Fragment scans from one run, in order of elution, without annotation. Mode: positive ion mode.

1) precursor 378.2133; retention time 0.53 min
MZ | Abundance
93.0402 | 299
97.0646 | 996
99.0440 | 999
101.0599 | 440
109.1000 | 439
123.0806 | 703
138.8687 | 358
174.0837 | 341
214.1420 | 327
228.9320 | 351
256.1253 | 368
311.2608 | 407
360.1114 | 633
360.1687 | 431

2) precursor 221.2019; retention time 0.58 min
MZ | Abundance
113.1013 | 104
119.1046 | 36
121.0629 | 63
123.1124 | 48
135.1796 | 20
136.1410 | 22
137.0749 | 26
147.8392 | 31
161.1569 | 300
163.1776 | 214
165.0678 | 58
175.1311 | 98
177.1365 | 20
179.2010 | 108
185.1084 | 30
194.1827 | 23
203.1366 | 999
204.1165 | 28

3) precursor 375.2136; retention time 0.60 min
MZ | Abundance
205.2059 | 71
213.0340 | 70
255.1848 | 122
257.0313 | 74
277.0231 | 74
287.2885 | 78
298.2826 | 104
301.1796 | 137
313.0672 | 74
315.0499 | 229
316.1633 | 69
317.1001 | 224
319.2115 | 263
329.3618 | 147
331.1680 | 149
339.2079 | 73
357.1785 | 999
358.2228 | 732

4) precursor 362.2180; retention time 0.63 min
MZ | Abundance
97.1095 | 120
99.1142 | 206
101.1261 | 105
109.0408 | 65
111.1224 | 53
113.0980 | 93
115.0890 | 99
157.1428 | 106
277.0193 | 79
285.1999 | 95
302.1610 | 99
303.1228 | 56
317.2284 | 130
319.1125 | 126
320.2496 | 52
327.0748 | 328
344.3373 | 365
345.1588 | 999

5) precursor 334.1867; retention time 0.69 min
MZ | Abundance
99.1328 | 168
101.0733 | 488
109.1093 | 310
113.0322 | 305
115.0588 | 250
123.1291 | 108
141.1279 | 216
149.0519 | 235
157.1634 | 148
167.1144 | 189
169.0639 | 217
171.1260 | 366
241.1197 | 104
257.2714 | 139
267.2122 | 116
299.2081 | 302
316.2195 | 341
317.1820 | 999

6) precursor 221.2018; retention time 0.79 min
MZ | Abundance
97.1172 | 24
99.1231 | 25
109.1246 | 30
113.1043 | 76
119.1550 | 17
137.1630 | 58
149.1101 | 45
159.0071 | 25
161.1728 | 156
162.1889 | 19
163.0950 | 126
164.1325 | 107
165.1529 | 56
177.1555 | 36
179.1582 | 259
193.1893 | 193
202.0335 | 21
203.1494 | 999

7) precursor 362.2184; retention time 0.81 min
MZ | Abundance
97.1116 | 78
99.0780 | 81
101.1393 | 90
109.0893 | 55
111.1421 | 76
113.1266 | 73
123.0967 | 46
141.1085 | 61
157.1394 | 117
275.1984 | 59
302.1785 | 108
303.1757 | 72
317.1572 | 52
318.1230 | 52
319.0760 | 56
327.2274 | 170
344.2498 | 189
345.1676 | 999

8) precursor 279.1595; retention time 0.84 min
MZ | Abundance
149.0031 | 217
151.1707 | 42
163.1320 | 68
167.0323 | 66
179.2178 | 40
203.2310 | 39
205.1054 | 999
215.2004 | 47
219.1702 | 97
221.1469 | 110
233.2762 | 125
237.1041 | 91
243.2245 | 180
247.1839 | 45
251.1960 | 75
261.1357 | 976
262.2230 | 52
279.1630 | 624

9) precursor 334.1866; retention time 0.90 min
MZ | Abundance
97.1340 | 556
99.0810 | 154
101.0252 | 430
109.1477 | 226
111.0781 | 255
113.0096 | 330
115.0895 | 380
123.0748 | 192
131.0570 | 158
139.1196 | 151
149.0688 | 295
157.0499 | 161
167.1218 | 251
169.0729 | 392
171.0987 | 524
299.1364 | 438
316.2827 | 499
317.1282 | 999

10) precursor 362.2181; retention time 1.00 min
MZ | Abundance
97.0917 | 118
99.0845 | 163
101.0556 | 52
111.1320 | 103
113.0905 | 85
115.1180 | 71
123.0867 | 63
137.0779 | 46
157.1081 | 75
232.1511 | 95
285.1970 | 66
299.1797 | 65
302.1775 | 107
304.2147 | 52
317.2110 | 50
327.0458 | 251
344.2611 | 153
345.1324 | 999

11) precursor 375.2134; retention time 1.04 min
MZ | Abundance
213.1243 | 68
249.2147 | 85
261.1855 | 71
288.9350 | 66
293.1034 | 87
298.1354 | 77
313.1201 | 133
315.0850 | 245
317.1852 | 183
318.0224 | 66
319.0578 | 308
329.2580 | 93
331.2165 | 282
333.2560 | 69
339.2589 | 207
340.2984 | 134
357.2625 | 999
358.2464 | 619

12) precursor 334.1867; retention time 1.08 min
MZ | Abundance
97.1248 | 284
99.0256 | 186
101.1022 | 366
109.0792 | 182
111.1167 | 180
113.0935 | 299
115.1208 | 288
123.1355 | 239
149.0733 | 275
155.1374 | 175
157.1417 | 240
167.1178 | 280
169.1612 | 295
171.0882 | 448
257.0202 | 180
299.1560 | 152
316.2597 | 381
317.1387 | 999

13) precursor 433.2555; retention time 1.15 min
MZ | Abundance
127.1539 | 94
141.0745 | 161
275.2702 | 132
289.1472 | 177
319.0802 | 119
320.9015 | 285
323.0522 | 167
345.1611 | 148
359.1501 | 116
361.0461 | 95
373.1110 | 523
375.9427 | 85
389.1146 | 246
391.0594 | 104
397.2222 | 140
398.1049 | 160
415.2067 | 999
416.2281 | 761

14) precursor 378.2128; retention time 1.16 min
MZ | Abundance
97.0645 | 999
99.0439 | 938
110.9999 | 395
113.0599 | 674
115.0755 | 614
123.0809 | 589
125.9572 | 382
130.0628 | 337
139.0076 | 400
141.0921 | 662
142.0993 | 426
161.8045 | 402
300.1253 | 429
328.3244 | 384
354.9232 | 466
360.1122 | 459

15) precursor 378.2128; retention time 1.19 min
MZ | Abundance
97.0697 | 411
99.0747 | 281
111.1288 | 114
113.1398 | 158
115.1137 | 363
141.0856 | 261
157.1359 | 357
248.1099 | 294
291.1689 | 140
293.0379 | 205
315.0958 | 140
318.2119 | 122
319.0855 | 128
334.2394 | 182
342.1146 | 109
343.2374 | 270
360.1826 | 720
361.1752 | 999

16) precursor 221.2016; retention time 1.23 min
MZ | Abundance
95.0958 | 33
109.0578 | 47
113.1456 | 121
122.9667 | 30
133.1635 | 72
135.1372 | 49
136.1677 | 89
143.1644 | 30
151.1492 | 55
163.1223 | 244
165.1410 | 97
175.1547 | 297
177.0996 | 46
179.0924 | 159
189.1256 | 57
193.1205 | 134
203.0956 | 999
204.1025 | 31

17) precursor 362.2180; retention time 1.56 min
MZ | Abundance
95.0858 | 64
97.1078 | 109
99.0424 | 94
101.0904 | 65
109.1430 | 42
113.0303 | 105
123.1526 | 48
157.0354 | 119
275.0969 | 50
277.0873 | 49
299.1601 | 47
302.3702 | 76
303.1797 | 46
317.2362 | 69
327.2258 | 181
334.2793 | 43
344.1109 | 259
345.1433 | 999

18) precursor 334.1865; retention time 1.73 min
MZ | Abundance
97.0868 | 441
99.0226 | 173
101.1264 | 305
109.0552 | 203
111.0423 | 154
113.0457 | 289
115.1416 | 233
123.1292 | 136
141.0518 | 137
149.1259 | 252
157.0954 | 254
167.1161 | 191
169.0612 | 328
171.0429 | 488
274.2796 | 130
298.9448 | 381
316.1609 | 335
317.1111 | 999

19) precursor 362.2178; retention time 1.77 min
MZ | Abundance
97.0574 | 116
99.1267 | 105
101.0650 | 65
113.0229 | 87
115.1070 | 62
123.0914 | 85
157.1534 | 101
181.1823 | 51
187.2327 | 41
232.1300 | 49
277.1283 | 38
285.2045 | 59
299.1677 | 55
302.1819 | 66
326.3019 | 44
327.1199 | 149
344.1628 | 209
345.1573 | 999

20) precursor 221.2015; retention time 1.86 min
MZ | Abundance
97.0526 | 33
111.0452 | 24
137.1547 | 19
145.0826 | 19
146.9812 | 24
149.1022 | 46
150.1142 | 24
161.1000 | 181
163.1949 | 157
175.1922 | 376
178.2261 | 47
179.2127 | 145
180.1563 | 43
185.0307 | 30
189.1819 | 20
193.1608 | 150
203.1249 | 999
204.0574 | 85

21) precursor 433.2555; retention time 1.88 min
MZ | Abundance
275.2272 | 112
289.0583 | 199
293.2158 | 90
319.0151 | 117
321.0276 | 253
322.8864 | 259
329.1549 | 91
345.2299 | 116
370.0697 | 78
371.2307 | 132
373.1201 | 233
375.2151 | 196
387.2822 | 126
389.1904 | 110
397.2199 | 99
398.1651 | 187
415.1900 | 999
416.2469 | 670

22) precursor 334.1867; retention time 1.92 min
MZ | Abundance
97.0937 | 450
99.0881 | 160
101.1211 | 389
109.0713 | 177
111.0671 | 146
113.1158 | 258
131.1028 | 137
149.0936 | 201
155.1691 | 119
157.1160 | 137
167.0849 | 212
169.1439 | 231
171.1008 | 387
204.1483 | 122
257.1482 | 172
299.0734 | 223
316.3068 | 223
317.1410 | 999

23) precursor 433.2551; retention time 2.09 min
MZ | Abundance
210.9514 | 129
275.2560 | 233
303.0580 | 138
313.2210 | 356
321.0503 | 398
322.9235 | 154
335.1935 | 390
345.1175 | 143
371.1870 | 126
372.9845 | 317
375.0974 | 219
387.2935 | 126
389.0846 | 202
397.2253 | 162
398.2953 | 123
415.1640 | 999
416.2584 | 916
424.8092 | 171

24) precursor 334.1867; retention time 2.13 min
MZ | Abundance
99.0941 | 216
101.0559 | 309
109.1260 | 237
111.0708 | 120
113.1496 | 187
115.1452 | 214
123.1501 | 130
125.1086 | 97
131.0583 | 109
149.1033 | 186
157.1255 | 134
167.0774 | 272
169.1402 | 274
171.1015 | 394
257.1634 | 117
299.1817 | 263
316.2611 | 289
317.1472 | 999

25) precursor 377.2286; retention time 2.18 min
MZ | Abundance
90.9507 | 11
99.0427 | 12
104.9982 | 12
123.0809 | 31
142.9389 | 291
144.0633 | 83
198.8963 | 365
270.1519 | 11
278.8532 | 999
279.9781 | 27
296.8640 | 243
354.9248 | 12

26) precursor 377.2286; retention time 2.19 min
MZ | Abundance
123.1145 | 25
139.1710 | 22
217.2233 | 23
257.1554 | 56
278.8926 | 243
285.2822 | 29
296.9691 | 39
313.2940 | 29
317.2306 | 73
319.2328 | 53
331.2687 | 73
333.1355 | 25
335.2689 | 35
336.3791 | 22
341.2950 | 113
342.1989 | 48
358.9753 | 999
360.2158 | 162

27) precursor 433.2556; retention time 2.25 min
MZ | Abundance
183.0446 | 93
208.8254 | 94
275.1760 | 112
289.1528 | 110
297.2295 | 107
313.0976 | 626
321.0462 | 256
322.9843 | 242
335.0338 | 432
345.2795 | 87
371.1696 | 162
373.0215 | 128
375.0684 | 153
389.2507 | 115
397.2841 | 97
398.3136 | 160
415.2224 | 999
416.2854 | 909

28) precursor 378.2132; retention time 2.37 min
MZ | Abundance
97.1328 | 189
99.0580 | 293
101.0863 | 85
111.0981 | 134
113.1243 | 229
121.1613 | 93
123.0040 | 161
137.0569 | 119
157.0650 | 89
248.1646 | 150
264.2688 | 111
315.2154 | 178
318.2657 | 113
320.2029 | 75
342.3662 | 94
343.1574 | 171
360.2319 | 999
361.2078 | 520

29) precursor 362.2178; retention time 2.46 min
MZ | Abundance
95.1297 | 66
97.1287 | 128
98.9973 | 207
101.1009 | 82
111.0375 | 58
113.0415 | 118
115.1405 | 80
123.1303 | 116
141.0667 | 42
157.0919 | 148
215.0142 | 50
232.1454 | 65
295.1216 | 42
302.1791 | 42
303.1696 | 40
327.1892 | 185
344.2292 | 217
345.2394 | 999

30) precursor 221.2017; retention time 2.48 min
MZ | Abundance
95.1159 | 35
109.1297 | 87
111.0293 | 52
121.0894 | 32
123.0574 | 111
125.0716 | 61
147.1048 | 38
149.1489 | 40
151.1181 | 75
161.1485 | 173
163.1984 | 289
165.1606 | 82
175.1736 | 230
178.1269 | 36
180.1617 | 40
193.2055 | 129
203.1142 | 999
203.9117 | 103

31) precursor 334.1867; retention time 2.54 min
MZ | Abundance
97.1045 | 380
99.1302 | 243
101.0468 | 382
109.1234 | 220
111.0333 | 111
113.0826 | 282
123.1282 | 170
149.0845 | 204
155.1320 | 157
157.1110 | 187
167.2004 | 196
169.1667 | 366
171.1081 | 321
247.1146 | 145
257.1477 | 191
299.1144 | 226
316.2787 | 242
317.2263 | 999

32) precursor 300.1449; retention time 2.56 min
MZ | Abundance
184.1709 | 26
200.0839 | 44
218.0372 | 25
218.9865 | 25
225.1316 | 79
239.0525 | 117
240.0941 | 68
241.0581 | 56
242.1997 | 50
254.1023 | 90
255.1357 | 66
256.1477 | 47
264.1453 | 25
265.1666 | 65
268.0993 | 68
269.1286 | 68
282.1233 | 316
283.1587 | 999

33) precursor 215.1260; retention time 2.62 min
MZ | Abundance
115.1539 | 46
123.0775 | 124
127.1690 | 42
137.1252 | 43
141.1535 | 106
155.1215 | 269
159.1218 | 125
165.1738 | 44
167.0909 | 35
169.1208 | 375
170.0768 | 44
173.1312 | 130
179.2156 | 351
182.1321 | 43
183.1301 | 160
196.9895 | 999
198.2494 | 58

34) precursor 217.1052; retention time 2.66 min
MZ | Abundance
87.0481 | 53
109.1234 | 25
121.1464 | 42
125.1628 | 73
129.1127 | 60
129.9860 | 46
155.0845 | 654
158.1163 | 175
159.1826 | 157
161.1271 | 24
173.0552 | 865
175.1464 | 172
185.1281 | 82
189.1742 | 92
199.2033 | 999

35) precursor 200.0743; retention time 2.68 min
MZ | Abundance
60.9110 | 14
88.1119 | 12
100.0618 | 19
139.1808 | 33
140.1363 | 147
142.1283 | 36
144.1007 | 21
158.2067 | 999
159.8558 | 25
165.1808 | 26
170.1001 | 11
181.1133 | 17
182.1036 | 396
183.2213 | 181

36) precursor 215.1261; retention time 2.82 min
MZ | Abundance
95.1116 | 141
97.1230 | 179
98.9995 | 38
115.1080 | 52
141.1500 | 141
143.1638 | 47
151.0274 | 42
153.1163 | 42
155.1624 | 237
157.1576 | 178
158.2039 | 50
164.9588 | 48
169.1880 | 300
171.1608 | 56
173.1247 | 365
179.2224 | 216
183.0666 | 26
197.1827 | 999

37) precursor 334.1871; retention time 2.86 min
MZ | Abundance
99.1336 | 235
101.0767 | 442
109.0885 | 209
111.0989 | 205
113.1290 | 318
115.1024 | 301
123.1300 | 156
149.1698 | 132
167.0596 | 271
169.1223 | 182
171.0899 | 301
183.1584 | 112
257.1115 | 164
274.2705 | 101
275.0784 | 116
299.0688 | 305
316.1661 | 408
317.1568 | 999

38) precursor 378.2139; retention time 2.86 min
MZ | Abundance
93.0694 | 147
97.0648 | 201
99.0438 | 341
121.1008 | 126
128.9537 | 999
294.2256 | 132
310.0054 | 135
360.1826 | 128
360.2246 | 202

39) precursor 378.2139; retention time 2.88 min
MZ | Abundance
95.1252 | 145
99.1072 | 454
113.1473 | 154
123.1446 | 196
157.0472 | 162
169.1266 | 142
193.1977 | 128
227.1286 | 130
248.2850 | 276
290.2426 | 204
306.3198 | 136
318.2208 | 145
320.0647 | 194
320.7713 | 146
341.9765 | 219
343.1453 | 381
360.2151 | 999
361.1663 | 966

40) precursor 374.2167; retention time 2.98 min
MZ | Abundance
123.1006 | 73
245.0860 | 59
270.3367 | 81
287.0519 | 105
291.0692 | 126
303.2236 | 68
312.1596 | 62
313.1555 | 64
315.0202 | 239
317.1925 | 107
319.0832 | 227
329.2101 | 143
331.2112 | 121
333.1628 | 66
339.1869 | 110
343.1133 | 85
357.2023 | 999
358.1610 | 359

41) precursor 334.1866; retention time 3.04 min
MZ | Abundance
99.0877 | 181
101.0582 | 321
109.0647 | 195
111.1308 | 112
113.0977 | 266
115.0924 | 233
123.0696 | 142
131.1025 | 97
141.0439 | 92
149.0949 | 162
155.1318 | 83
157.1680 | 148
167.1284 | 183
169.0261 | 305
171.1732 | 253
299.2794 | 186
316.1587 | 383
317.1825 | 999

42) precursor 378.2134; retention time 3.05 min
MZ | Abundance
95.1331 | 470
97.0645 | 943
99.0441 | 999
128.9536 | 731
141.0918 | 737
150.1980 | 600
201.9841 | 464
238.9745 | 484
341.7802 | 502
354.1795 | 449
354.9261 | 507
360.1286 | 615
360.2143 | 701

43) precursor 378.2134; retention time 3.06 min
MZ | Abundance
97.0484 | 160
99.0965 | 230
101.0950 | 172
111.0867 | 191
113.0905 | 113
115.0756 | 283
157.1246 | 298
179.1867 | 123
227.1765 | 128
248.1479 | 314
255.3131 | 136
318.1047 | 277
319.0305 | 134
336.0504 | 113
342.4162 | 117
343.2523 | 447
360.1721 | 999
361.2047 | 919

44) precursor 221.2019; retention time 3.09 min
MZ | Abundance
87.0917 | 36
109.0644 | 52
111.0440 | 72
117.0136 | 33
121.1449 | 37
125.0814 | 62
133.1185 | 29
137.1009 | 37
147.0587 | 40
151.0705 | 111
159.1274 | 40
161.0897 | 170
163.1691 | 150
175.1362 | 211
179.0605 | 135
193.1648 | 109
203.0910 | 999
204.1241 | 67

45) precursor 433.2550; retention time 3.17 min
MZ | Abundance
271.1614 | 90
275.1908 | 100
283.2034 | 89
289.1714 | 118
313.1234 | 113
320.9985 | 368
323.0216 | 165
335.3054 | 117
345.1613 | 141
359.1778 | 114
371.2711 | 96
373.1591 | 410
375.1706 | 216
387.3548 | 93
389.1935 | 178
398.2597 | 121
415.2206 | 972
416.2697 | 999

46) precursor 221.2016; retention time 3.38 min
MZ | Abundance
94.9575 | 34
118.9684 | 40
125.1634 | 82
127.0396 | 50
135.1156 | 25
138.9998 | 25
161.1664 | 201
162.1693 | 23
163.1285 | 265
164.0432 | 33
165.1192 | 97
177.2047 | 91
178.2323 | 32
179.1102 | 234
189.0859 | 20
203.1674 | 999
204.2255 | 60
205.1062 | 25

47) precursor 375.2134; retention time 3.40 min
MZ | Abundance
123.0690 | 100
261.1423 | 89
271.2545 | 126
287.2268 | 90
289.1743 | 83
291.1123 | 159
298.1004 | 105
301.1199 | 83
315.1052 | 213
316.9954 | 177
319.1952 | 172
329.0864 | 259
330.9909 | 192
333.1260 | 91
339.1016 | 186
347.2559 | 114
357.2458 | 999
358.1861 | 638

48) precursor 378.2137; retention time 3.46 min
MZ | Abundance
96.9162 | 443
97.0649 | 472
99.0439 | 999
103.1038 | 359
111.0799 | 618
115.0759 | 482
123.0809 | 704
131.0708 | 689
142.0993 | 453
174.7974 | 365
178.9526 | 458
359.9305 | 557

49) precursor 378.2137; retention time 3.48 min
MZ | Abundance
99.1221 | 375
111.1526 | 233
113.1286 | 207
114.9998 | 217
123.0575 | 198
157.0920 | 218
232.9422 | 91
290.8540 | 143
315.2851 | 109
318.0443 | 133
318.9526 | 108
320.2591 | 149
334.0952 | 201
336.4017 | 120
337.2744 | 175
343.1605 | 223
360.3033 | 999
361.2426 | 879

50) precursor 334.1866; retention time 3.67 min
MZ | Abundance
97.0305 | 350
99.0879 | 187
101.1175 | 426
109.0498 | 300
111.0472 | 200
113.1042 | 166
115.1437 | 305
123.1159 | 170
141.1622 | 130
149.0619 | 181
157.1243 | 204
167.1043 | 201
169.1411 | 273
171.1622 | 366
299.1507 | 211
316.0854 | 346
317.1297 | 999
334.1915 | 596

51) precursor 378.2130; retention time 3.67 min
MZ | Abundance
97.0646 | 881
99.0441 | 999
113.0599 | 784
124.1185 | 390
141.0920 | 593
142.0995 | 478
167.9655 | 353
185.1204 | 452
191.0778 | 471
192.9040 | 359
273.0461 | 379
281.7603 | 364
301.3149 | 368
360.1163 | 634
360.1826 | 379
360.2182 | 381
371.1455 | 415

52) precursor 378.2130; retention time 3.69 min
MZ | Abundance
97.1129 | 151
99.0797 | 262
101.0605 | 220
111.1245 | 174
113.0566 | 167
115.0918 | 357
123.1625 | 151
157.1317 | 207
176.1460 | 91
205.1324 | 94
248.1828 | 164
318.0598 | 325
320.1274 | 159
342.0883 | 135
343.0371 | 379
355.1585 | 114
360.2962 | 999
361.2040 | 756

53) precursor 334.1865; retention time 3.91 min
MZ | Abundance
97.0979 | 429
99.0723 | 269
101.0704 | 368
109.0715 | 201
110.9898 | 178
113.0018 | 264
115.0844 | 326
123.0948 | 237
141.1371 | 158
149.0402 | 303
157.1070 | 124
167.0117 | 165
169.0609 | 294
171.0733 | 480
257.1325 | 135
299.0944 | 263
316.2108 | 305
317.1419 | 999

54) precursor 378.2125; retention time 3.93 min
MZ | Abundance
97.0646 | 830
99.0440 | 999
115.0758 | 965
131.0707 | 611
141.0921 | 583
151.1062 | 430
154.9417 | 417
242.7225 | 426
360.2951 | 409

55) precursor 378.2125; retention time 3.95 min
MZ | Abundance
97.1193 | 134
99.1260 | 123
100.9886 | 94
111.1414 | 95
113.0455 | 150
115.1395 | 126
122.9870 | 88
157.1207 | 111
248.2322 | 102
315.0721 | 82
318.0831 | 159
320.1164 | 76
337.3376 | 84
343.1450 | 188
355.1530 | 78
360.2043 | 564
361.2591 | 504
378.2126 | 999

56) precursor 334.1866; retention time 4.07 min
MZ | Abundance
97.1083 | 332
99.0786 | 249
101.0674 | 376
109.1402 | 234
111.0550 | 205
113.0567 | 310
115.0381 | 402
123.0974 | 228
149.0856 | 281
157.1694 | 176
167.0217 | 226
169.0878 | 304
171.1129 | 415
257.1678 | 143
274.1830 | 158
299.2296 | 210
316.3163 | 326
317.2140 | 999

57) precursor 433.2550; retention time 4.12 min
MZ | Abundance
275.2071 | 83
285.1005 | 71
289.2072 | 78
307.2888 | 73
313.1502 | 94
319.0089 | 99
321.0034 | 393
322.8795 | 169
333.1084 | 75
345.1489 | 148
373.0694 | 316
375.2760 | 134
387.2887 | 115
389.1267 | 212
391.2589 | 115
397.0333 | 98
415.1937 | 999
416.2044 | 559

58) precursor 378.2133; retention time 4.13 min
MZ | Abundance
96.0772 | 364
97.0651 | 999
99.0439 | 934
115.0760 | 446
123.0811 | 489
142.0993 | 527
158.8357 | 357
178.1020 | 324
258.8126 | 377

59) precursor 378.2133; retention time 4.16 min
MZ | Abundance
98.9666 | 274
113.1099 | 330
115.1391 | 239
141.1027 | 132
153.1771 | 132
157.1889 | 207
159.0677 | 104
248.2731 | 102
293.0346 | 165
315.0901 | 162
316.2184 | 148
318.1868 | 130
319.9824 | 189
334.1685 | 100
337.1758 | 234
343.3291 | 357
360.3495 | 999
361.1743 | 588

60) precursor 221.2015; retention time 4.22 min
MZ | Abundance
83.0930 | 27
109.1026 | 70
113.0482 | 25
121.0980 | 66
125.1264 | 37
127.0970 | 20
161.9855 | 46
163.2075 | 173
165.1799 | 61
175.1996 | 224
179.1776 | 111
180.1579 | 30
185.1671 | 66
189.1103 | 24
193.2458 | 135
203.1410 | 999
204.1021 | 113
206.1524 | 23

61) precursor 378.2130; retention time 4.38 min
MZ | Abundance
99.0944 | 313
101.1006 | 242
113.1125 | 212
115.1387 | 363
137.1400 | 214
156.9909 | 223
248.2609 | 142
315.2141 | 140
318.0471 | 261
319.0721 | 155
332.2788 | 157
334.2486 | 205
336.9724 | 264
343.1027 | 308
355.1492 | 187
360.2521 | 999
361.2445 | 841
369.6908 | 158

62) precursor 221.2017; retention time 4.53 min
MZ | Abundance
109.1402 | 36
111.0229 | 18
113.0886 | 81
123.1208 | 28
125.1275 | 43
133.0934 | 108
145.1652 | 52
161.1830 | 110
161.9893 | 25
163.1625 | 203
165.1315 | 81
171.9986 | 19
175.1158 | 275
179.1982 | 189
185.2302 | 36
193.1093 | 233
203.1534 | 999
204.1169 | 90

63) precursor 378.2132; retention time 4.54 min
MZ | Abundance
97.0650 | 773
99.0441 | 999
101.0594 | 506
109.0668 | 237
114.8576 | 259
115.0749 | 483
123.0811 | 420
141.0910 | 497
142.0988 | 391
144.1313 | 299
214.9811 | 260
263.7884 | 246
360.1170 | 427

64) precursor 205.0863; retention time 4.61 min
MZ | Abundance
98.9401 | 75
109.0264 | 114
111.0437 | 67
119.0639 | 126
121.1423 | 168
135.1432 | 286
145.0962 | 125
149.0739 | 999
159.0222 | 216
159.9805 | 146
161.1208 | 193
163.0842 | 592
169.1793 | 118
175.0229 | 144
177.1915 | 759
187.1607 | 973
187.9717 | 159
200.0648 | 66

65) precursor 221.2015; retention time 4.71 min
MZ | Abundance
105.1373 | 25
113.0923 | 31
121.1450 | 18
123.1205 | 39
125.1047 | 83
135.1035 | 55
139.1617 | 14
161.1447 | 185
162.0602 | 19
165.1169 | 64
179.1879 | 150
180.0068 | 18
193.0999 | 226
194.0371 | 24
198.1600 | 14
203.2090 | 999
204.1078 | 73
217.1898 | 17

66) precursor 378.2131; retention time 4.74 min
MZ | Abundance
96.0491 | 341
97.0644 | 677
99.0439 | 999
101.0593 | 619
113.0597 | 492
115.0751 | 883
119.8851 | 313
123.0807 | 495
131.0699 | 441
140.8152 | 277
141.0914 | 553
155.1061 | 437
227.8040 | 276
254.1265 | 353
276.0651 | 288
360.2929 | 545

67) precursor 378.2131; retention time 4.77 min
MZ | Abundance
99.0407 | 416
101.0982 | 198
111.1440 | 182
113.1357 | 242
115.1526 | 153
123.0414 | 126
142.1862 | 111
153.1180 | 103
155.0683 | 116
157.1036 | 297
293.1383 | 192
315.0825 | 122
318.2049 | 254
320.2333 | 129
337.1956 | 178
343.1933 | 192
360.2501 | 792
361.2046 | 999

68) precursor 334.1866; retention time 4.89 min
MZ | Abundance
97.0636 | 335
99.0153 | 175
101.0631 | 322
111.1272 | 134
113.0271 | 290
115.0565 | 255
131.0830 | 128
141.1161 | 149
149.0361 | 173
155.1835 | 152
157.0857 | 171
167.1399 | 232
169.1467 | 190
171.0647 | 432
257.1128 | 121
299.1304 | 154
316.1383 | 326
317.0987 | 999

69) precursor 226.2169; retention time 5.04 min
MZ | Abundance
87.0868 | 48
126.1595 | 43
128.0740 | 65
136.0473 | 150
137.1122 | 44
138.0316 | 65
141.0790 | 659
165.1964 | 137
166.1252 | 480
167.1766 | 999
169.1172 | 157
180.1731 | 105
181.1880 | 48
184.1470 | 69
185.1349 | 57
190.1363 | 75
198.1924 | 95
209.2241 | 322

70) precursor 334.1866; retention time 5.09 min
MZ | Abundance
97.1116 | 347
99.0634 | 196
101.1257 | 436
109.1071 | 282
111.1179 | 128
113.0020 | 326
115.0850 | 338
123.0773 | 141
141.1205 | 155
149.0208 | 291
157.0918 | 232
167.1535 | 241
169.1630 | 293
171.1475 | 465
257.2525 | 126
299.2014 | 173
316.2480 | 445
317.1445 | 999

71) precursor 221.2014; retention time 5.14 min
MZ | Abundance
109.1448 | 40
125.1429 | 136
133.1485 | 77
135.0721 | 46
139.1279 | 28
147.1529 | 72
149.1238 | 51
161.1948 | 253
162.0533 | 27
163.2135 | 178
165.1605 | 71
174.1912 | 36
175.1589 | 314
177.2014 | 103
193.1524 | 217
203.2018 | 999
204.1729 | 80
209.9492 | 24

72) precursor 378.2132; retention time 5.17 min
MZ | Abundance
95.1287 | 179
97.1077 | 314
98.9743 | 443
101.0899 | 343
111.1470 | 154
113.1200 | 275
115.0290 | 211
123.0575 | 243
125.0396 | 152
142.1721 | 163
248.0880 | 304
293.1795 | 142
318.0216 | 224
332.3087 | 149
337.1803 | 211
343.2491 | 331
360.2202 | 999
361.2155 | 570

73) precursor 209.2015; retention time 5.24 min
MZ | Abundance
99.1303 | 46
100.1129 | 67
109.0637 | 40
113.1428 | 59
124.1665 | 62
139.1180 | 93
149.0901 | 194
151.1366 | 201
152.1337 | 175
153.1960 | 68
163.1672 | 110
165.1299 | 38
167.0798 | 350
173.1094 | 69
177.1139 | 49
181.0991 | 41
182.2316 | 157
191.1151 | 999

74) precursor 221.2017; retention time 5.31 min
MZ | Abundance
107.1315 | 40
113.0954 | 61
120.9054 | 46
125.0415 | 118
135.1328 | 28
145.0507 | 37
147.1141 | 34
149.1974 | 43
161.2026 | 158
163.1511 | 363
165.2152 | 93
175.0857 | 257
177.1736 | 39
179.0994 | 174
185.2125 | 141
189.0818 | 73
193.1399 | 126
203.1186 | 999

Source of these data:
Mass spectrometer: LTQ Velos ETD
Run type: blank
Method: lipidomics LC-MS/MS positive mode
Dataset: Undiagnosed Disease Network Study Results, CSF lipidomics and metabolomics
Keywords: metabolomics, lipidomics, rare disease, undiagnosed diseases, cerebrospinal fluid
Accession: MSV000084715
